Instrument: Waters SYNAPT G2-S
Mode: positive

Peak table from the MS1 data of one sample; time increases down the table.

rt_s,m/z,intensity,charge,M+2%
584,203.101,2.7e2,-,-
584,491.294,2.2e2,-,-
584,268.187,1.9e2,-,-
584,271.261,1.7e2,-,-
584,111.962,1.6e2,-,-
584,471.228,1.4e2,-,-
584,217.117,1.2e2,-,-
585,236.165,4.0e2,-,-
585,142.983,2.9e2,-,-
585,284.296,2.6e2,-,-
585,170.091,2.6e2,-,-
585,198.183,1.9e2,-,-
585,97.955,1.9e2,-,-
585,338.342,1.8e2,-,-
585,185.113,1.8e2,-,-
586,163.107,3.1e2,-,-
586,411.183,1.8e2,-,-
586,265.142,1.6e2,-,-
587,190.929,3.8e2,-,-
587,99.962,3.2e2,-,-
587,179.059,3.1e2,-,-
587,211.127,3.1e2,-,-
587,189.087,2.0e2,-,-
587,345.207,2.0e2,-,-
587,143.975,1.8e2,-,-
588,183.108,4.3e2,-,-
588,413.275,3.1e2,-,-
589,297.218,4.5e2,-,-
590,231.136,4.4e2,-,-
594,91.048,4.4e2,-,-
594,177.123,3.5e2,-,-
594,191.102,3.4e2,-,-
594,77.032,2.5e2,-,-
596,209.112,3.6e2,-,-
596,179.102,2.2e2,-,-
598,351.261,3.6e2,-,-
600,230.887,3.1e2,-,-
600,493.255,2.5e2,-,-
600,190.929,2.0e2,-,-
602,413.272,3.9e2,-,-
602,345.207,2.5e2,-,-
603,291.156,4.6e2,-,-
603,558.436,2.5e2,-,-
603,167.982,2.1e2,-,-
603,262.111,1.9e2,-,-
603,111.961,1.4e2,-,-
607,241.883,4.1e2,-,-
607,271.263,3.0e2,-,-
607,125.979,2.8e2,-,-
607,284.238,2.5e2,-,-
607,116.969,1.9e2,-,-
607,227.602,1.8e2,-,-
607,138.984,1.7e2,-,-
607,313.213,1.7e2,-,-
607,89.933,1.3e2,-,-
608,237.145,4.5e2,-,-
608,140.990,4.0e2,-,-
608,213.107,3.3e2,-,-
608,253.141,3.1e2,-,-
608,156.037,2.9e2,-,-
608,156.885,2.7e2,-,-
608,191.936,1.7e2,-,-
608,124.949,1.4e2,-,-
608,323.163,1.3e2,-,-
609,137.034,4.0e2,-,-
609,247.169,3.2e2,-,-
609,491.297,2.7e2,-,-
609,92.959,2.4e2,-,-
609,275.160,2.3e2,-,-
609,232.888,1.8e2,-,-
609,295.190,1.8e2,-,-
609,125.957,1.3e2,-,-
611,250.177,4.5e2,-,-
611,343.213,3.6e2,-,-
611,165.085,1.4e2,-,-
612,432.291,4.4e2,-,-
612,157.078,2.8e2,-,-
612,144.985,1.7e2,-,-
614,215.114,3.5e2,-,-
614,219.051,2.3e2,-,-
614,101.052,2.1e2,-,-
614,203.104,2.1e2,-,-
614,219.171,2.1e2,-,-
614,261.147,1.8e2,-,-
614,114.084,1.5e2,-,-
614,104.064,1.4e2,-,-
615,341.124,4.5e2,-,-
615,144.975,3.5e2,-,-
615,159.112,3.4e2,-,-
615,309.205,2.9e2,-,-
615,170.092,2.6e2,-,-
615,281.173,2.4e2,-,-
615,249.145,2.3e2,-,-
615,271.150,2.1e2,-,-
615,145.949,2.1e2,-,-
615,142.959,2.0e2,-,-
616,155.066,2.4e2,-,-
616,192.142,2.1e2,-,-
616,323.182,1.8e2,-,-
619,381.186,2.5e2,-,-
